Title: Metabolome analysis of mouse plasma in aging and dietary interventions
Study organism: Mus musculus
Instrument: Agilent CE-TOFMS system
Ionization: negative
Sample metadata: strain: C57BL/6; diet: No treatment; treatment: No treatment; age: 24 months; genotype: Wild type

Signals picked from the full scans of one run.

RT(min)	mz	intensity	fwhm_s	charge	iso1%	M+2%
15.05	60.185	7.1e3	73	-	-	-
15.05	58.666	4.3e3	4	-	-	-
15.05	121.177	2.6e3	5	-	-	-
15.05	118.515	1.9e3	15	-	-	-
15.06	137.044	1.8e3	15	-	-	-
15.06	144.997	1.5e3	11	-	-	-
15.07	58.710	4.3e3	5	-	-	-
15.07	61.619	1.7e3	6	-	-	-
15.10	120.435	4.8e3	5	-	-	-
15.10	61.091	3.2e3	17	-	-	-
15.10	106.022	1.8e3	35	-	-	-
15.10	150.049	1.5e3	11	-	-	-
15.11	92.214	3.7e3	9	-	-	-
15.12	92.133	9.1e3	5	-	-	-
15.13	120.244	6.2e3	19	-	-	-
15.13	61.821	1.4e3	7	-	-	-
15.14	62.029	2.5e3	5	-	-	-
15.14	118.237	2.1e3	8	-	-	-
15.15	119.989	6.7e3	5	-	-	-
15.15	77.025	1.9e3	8	-	-	-
15.16	92.342	2.5e3	4	-	-	-
15.16	121.465	1.9e3	6	-	-	-
15.17	120.927	2.6e3	4	-	-	-
15.19	60.750	2.9e3	8	-	-	-
15.19	121.523	1.7e3	7	-	-	-
15.20	61.437	2.0e3	5	-	-	-
15.20	103.006	1.9e3	110	-	-	-
15.21	120.218	6.3e3	3	-	-	-
15.21	120.403	4.5e3	5	-	-	-
15.21	120.761	2.9e3	5	-	-	-
15.21	61.318	2.0e3	4	-	-	-
15.21	118.927	1.8e3	7	-	-	-
15.22	94.992	1.6e3	20	-	-	-
15.23	59.983	1.4e4	7	-	-	-
15.23	58.843	4.2e3	5	-	-	-
15.23	96.974	2.0e3	80	-	-	-
15.23	61.829	1.5e3	6	-	-	-
15.24	60.203	6.5e3	3	-	-	-
15.24	118.389	2.1e3	5	-	-	-
15.25	92.214	3.7e3	5	-	-	-
